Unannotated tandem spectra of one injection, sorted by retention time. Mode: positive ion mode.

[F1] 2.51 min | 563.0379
	133.1016  85
	155.0337  97
	156.0130  73
	172.1251  105
	227.0511  73
	271.0031  82
	293.0131  999
	293.1120  64
	293.9908  82
	294.0179  164
	295.0137  79
	299.1003  79
	312.0175  59
	313.0241  85
	319.9884  103
	357.1008  76
	363.0087  70
	425.1710  59
	447.5378  70
	481.2634  334
	554.1266  73
	554.5608  88

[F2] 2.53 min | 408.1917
	140.0632  41
	145.0040  45
	176.0375  41
	237.1188  74
	295.1490  57
	305.1713  74
	305.9039  74
	314.8487  81
	318.1386  88
	337.2133  45
	338.2145  48
	341.0196  79
	349.1814  880
	350.1880  55
	350.2285  57
	370.2605  67
	383.8542  69
	388.1078  48
	392.9728  45
	396.6645  74
	397.6945  98
	408.1905  999

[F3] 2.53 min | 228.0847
	99.0416  23
	110.1456  27
	118.9406  28
	130.0689  37
	146.0684  26
	154.0651  266
	155.0433  16
	156.0666  16
	159.9568  62
	163.9427  74
	179.0602  17
	180.0726  45
	181.0316  21
	181.0760  499
	182.0824  105
	198.9612  31
	199.0869  999
	200.0892  92
	201.0914  42
	209.0717  184
	225.0241  21
	228.0812  166

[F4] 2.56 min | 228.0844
	101.0021  106
	114.9688  90
	136.9514  112
	154.0656  313
	175.0198  175
	177.0071  149
	180.0668  112
	181.0786  739
	186.9590  234
	199.0886  999
	200.0870  181
	203.9559  149
	204.9670  159
	209.0683  106
	220.8842  143
	228.0814  202

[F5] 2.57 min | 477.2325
	89.0570  162
	119.0851  55
	178.1136  63
	178.9760  74
	181.0398  88
	210.9005  63
	216.9300  63
	218.9798  66
	238.0400  88
	239.0240  77
	294.0203  55
	324.0796  58
	342.9657  63
	350.8878  55
	438.2967  58
	445.2136  143
	446.8423  69
	450.9724  69
	452.7939  52
	459.2885  77
	467.4774  52
	477.2268  999

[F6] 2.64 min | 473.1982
	177.1103  57
	194.0558  64
	199.0251  62
	202.1118  76
	218.1272  47
	222.0188  47
	265.1066  69
	271.9916  54
	272.7705  50
	300.9387  52
	331.1391  69
	331.2203  107
	332.2324  62
	348.6524  59
	357.8059  71
	387.0447  52
	410.1971  62
	412.0905  43
	422.9928  76
	435.0079  47
	471.1702  45
	473.1942  999

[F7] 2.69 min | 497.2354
	107.0485  12
	134.9557  15
	138.9651  16
	161.0235  14
	176.0627  14
	208.0429  19
	242.0732  22
	264.0811  30
	310.8059  22
	315.1538  16
	319.1415  32
	335.9465  15
	351.0932  14
	368.9989  24
	393.2068  28
	407.1968  14
	433.0044  20
	479.7538  14
	495.0731  15
	495.1718  45
	495.2411  403
	497.2382  999

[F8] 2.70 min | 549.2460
	88.1105  85
	89.0596  112
	142.8678  95
	172.9843  78
	201.1045  95
	229.0477  112
	245.9391  89
	264.1487  82
	331.1525  99
	373.1439  92
	376.3246  89
	377.1598  92
	459.2785  280
	467.3340  78
	481.2660  999
	482.2602  208
	482.3075  78
	499.6619  109
	503.2486  184
	513.1947  109
	513.9631  102
	514.1952  99

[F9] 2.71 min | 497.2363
	161.0468  11
	185.9675  14
	238.9790  11
	239.0890  15
	253.1001  15
	259.9866  20
	312.9223  10
	350.2151  11
	375.2001  10
	383.0310  13
	406.8170  11
	415.1377  13
	433.8860  12
	437.2444  11
	438.2031  10
	446.0311  15
	454.8442  13
	477.2619  14
	479.8776  13
	488.8655  15
	495.2405  482
	497.2376  999

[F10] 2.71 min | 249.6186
	93.0661  128
	108.9811  149
	139.0506  432
	145.0153  223
	150.1328  176
	161.0656  999
	162.0693  270
	163.0305  493
	183.0762  169
	185.0329  196
	188.9153  169
	189.0424  176
	196.0868  182
	203.1316  142
	205.0888  675
	207.0579  884
	211.9343  223
	225.0638  202
	227.0743  176
	227.1033  938
	231.0540  122
	233.0693  526

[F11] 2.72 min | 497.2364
	437.2368  74
	495.0451  10
	495.2417  999
	497.2398  168

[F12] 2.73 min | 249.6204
	117.0373  444
	149.0916  648
	161.0650  999
	163.0255  463
	181.0353  388
	189.0367  426
	193.0691  407
	203.9232  333
	205.0928  555
	223.8738  648
	226.8818  555
	227.1046  518
	234.0755  333

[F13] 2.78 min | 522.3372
	87.0447  45
	89.0594  382
	107.0672  13
	133.0852  405
	134.0878  21
	177.1115  241
	221.1379  83
	265.1680  39
	283.1769  26
	309.1924  48
	327.2053  16
	353.2139  15
	371.2260  15
	397.2471  22
	415.2585  27
	459.2780  40
	485.2985  17
	503.3058  999
	504.3100  253
	505.3085  59
	520.3321  861
	522.3395  49

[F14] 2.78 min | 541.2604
	89.0596  28
	111.0440  17
	193.0878  25
	195.1238  16
	243.1232  19
	256.0326  21
	319.1186  17
	369.1050  25
	392.8772  22
	404.8592  21
	415.0107  24
	437.2369  19
	446.9012  16
	462.1490  14
	490.4819  29
	500.5221  20
	513.0710  20
	520.1666  22
	525.1970  20
	539.2658  315
	541.2592  999

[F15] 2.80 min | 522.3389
	87.0440  27
	89.0594  492
	90.0626  32
	131.0698  18
	133.0858  490
	134.0894  29
	175.0963  15
	177.1118  204
	221.1384  62
	265.1639  40
	283.1731  26
	309.1919  27
	353.2172  26
	371.2291  18
	397.2434  16
	415.2562  21
	459.2771  23
	503.3062  999
	504.3073  218
	505.3144  36
	520.3322  964
	522.3367  54

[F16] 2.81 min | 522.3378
	87.0436  31
	89.0596  417
	131.0711  16
	133.0856  537
	134.0891  50
	175.0976  20
	177.1119  226
	221.1396  78
	265.1637  17
	283.1733  18
	309.1914  37
	327.2016  20
	353.2203  21
	371.2310  23
	415.2528  28
	459.2805  29
	503.3057  999
	504.3086  212
	505.3094  54
	506.3173  18
	520.3326  862
	522.3384  39

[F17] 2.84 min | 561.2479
	142.0999  79
	149.0408  72
	184.1191  100
	211.1067  100
	224.8771  69
	239.0922  96
	301.0215  90
	307.0822  141
	308.9387  90
	318.8636  107
	341.1161  165
	371.1646  93
	399.9382  90
	423.1463  86
	424.0038  83
	429.1649  96
	460.1771  90
	466.7684  72
	504.1403  165
	513.5929  100
	533.7767  79
	561.2477  999

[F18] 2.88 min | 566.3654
	87.0450  23
	89.0590  288
	90.0639  12
	131.0708  15
	133.0858  272
	134.0892  25
	175.0965  19
	177.1128  160
	221.1395  47
	265.1649  23
	309.1891  16
	353.2215  10
	397.2468  12
	459.2753  13
	503.3101  28
	529.3251  11
	547.3323  653
	548.3347  175
	549.3405  38
	564.3586  999
	566.3612  59

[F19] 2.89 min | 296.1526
	117.0695  57
	148.0644  80
	154.0659  87
	155.0658  87
	155.9901  45
	193.0645  64
	208.0561  78
	220.8584  52
	237.0662  61
	238.9712  57
	271.7253  80
	272.9731  45
	296.1498  999

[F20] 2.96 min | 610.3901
	87.0428  26
	89.0592  305
	90.0633  15
	131.0708  19
	133.0856  348
	134.0895  21
	175.0997  10
	177.1122  113
	178.1129  15
	221.1356  41
	265.1641  13
	309.1918  10
	353.2234  12
	397.2391  15
	503.3028  12
	547.3359  13
	591.3589  422
	592.3625  103
	593.3626  28
	594.3747  11
	608.3856  999
	610.3892  44

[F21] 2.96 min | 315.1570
	133.0872  80
	148.0588  21
	152.0580  23
	153.1228  23
	161.0670  50
	177.1123  48
	183.0754  42
	196.0875  83
	199.1235  20
	207.0529  80
	219.0202  21
	225.0692  26
	227.0989  22
	233.0663  32
	240.1173  93
	251.0877  58
	254.1455  45
	263.1508  24
	278.0992  23
	293.1541  63
	294.1613  27
	315.1560  999

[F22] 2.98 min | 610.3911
	87.0439  21
	89.0597  259
	90.0635  14
	117.0935  14
	131.0694  29
	133.0856  263
	135.1019  12
	151.0985  10
	177.1127  108
	221.1420  21
	265.1655  21
	309.1895  17
	353.2270  15
	397.2469  19
	547.3440  17
	591.3585  472
	592.3628  128
	593.3601  30
	608.3851  999
	610.3923  51

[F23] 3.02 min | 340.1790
	87.0450  10
	133.0887  18
	133.1014  16
	156.8923  13
	166.0791  13
	173.0810  9
	177.1097  14
	196.1182  19
	224.9146  15
	238.0371  12
	251.9233  10
	270.8576  12
	282.1238  15
	301.0223  11
	301.0768  11
	319.9064  12
	330.1995  16
	332.1793  12
	337.1727  10
	337.6769  15
	338.1760  36
	340.1779  999

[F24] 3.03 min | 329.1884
	89.0588  999
	107.0676  182
	122.0717  150
	131.0721  126
	133.0856  897
	134.0897  150
	144.0777  940
	147.0416  158
	151.0903  107
	155.0997  269
	166.0908  505
	177.1155  411
	188.1043  265
	192.0737  130
	195.0190  111
	211.0784  194
	220.1145  111
	222.1432  138
	235.1044  118
	259.0471  134
	268.0709  194
	311.2371  118

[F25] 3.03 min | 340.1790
	87.0472  9
	120.0446  15
	133.0844  27
	134.0903  10
	144.0750  13
	165.0596  10
	166.0892  15
	173.0773  10
	177.1062  10
	183.0446  9
	221.1368  9
	229.0900  13
	233.1559  14
	256.9725  15
	258.0490  10
	259.9713  10
	262.1258  8
	327.1604  9
	329.6881  31
	331.0226  18
	338.0296  11
	340.1782  999

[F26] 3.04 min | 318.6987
	80.0535  159
	87.0416  67
	89.0592  999
	90.0633  69
	102.0678  130
	107.0726  85
	111.0739  51
	124.0802  179
	133.0870  977
	134.0920  125
	142.0943  90
	146.0930  95
	155.1017  209
	156.1033  45
	164.1041  122
	177.1121  356
	178.1147  101
	196.0988  53
	199.1294  90
	221.1436  95
	239.1517  42
	299.0163  63

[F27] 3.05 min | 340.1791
	133.0729  32
	164.0613  15
	188.1010  18
	188.8352  17
	191.0085  26
	201.1235  21
	242.0533  23
	293.9519  18
	313.0391  13
	315.6648  21
	319.0131  26
	327.0244  15
	330.1797  18
	337.6712  34
	338.1887  19
	340.1785  999

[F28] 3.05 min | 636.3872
	88.0472  54
	89.0597  747
	131.0683  91
	133.0858  999
	134.0905  91
	141.0686  59
	175.1043  69
	177.0818  84
	177.1125  639
	219.1173  84
	221.1402  195
	239.1577  59
	265.1637  96
	327.2036  117
	353.2212  81
	371.2340  53
	443.0042  77
	459.2829  54
	488.3173  53
	511.0532  64
	574.8647  53
	599.0500  54

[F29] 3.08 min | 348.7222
	80.0559  73
	89.0593  999
	124.0827  155
	133.0869  590
	134.0896  84
	144.0767  222
	146.0977  158
	155.0990  171
	164.1067  73
	166.0920  279
	175.0993  84
	177.1132  535
	179.0992  95
	181.0416  65
	188.1037  71
	199.1239  153
	210.1162  127
	221.1443  93
	222.1364  87
	340.2091  257
	340.3472  65
	347.1760  93

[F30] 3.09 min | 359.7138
	89.0596  999
	90.0621  105
	133.0873  532
	144.0781  136
	163.0282  59
	166.0894  546
	174.0735  76
	177.1151  153
	188.0991  102
	207.0526  107
	210.1179  229
	221.1385  81
	232.1326  110
	240.1215  62
	251.0731  76
	254.1452  112
	265.1617  62
	305.0547  69
	337.1768  139
	337.6621  77
	351.2015  255
	351.7018  105

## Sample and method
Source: Homo sapiens
Mass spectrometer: maXis
Study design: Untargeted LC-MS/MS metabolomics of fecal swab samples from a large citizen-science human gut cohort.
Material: feces
Clinical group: healthy
Extract: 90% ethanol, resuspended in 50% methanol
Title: AmericanGut3K dataset
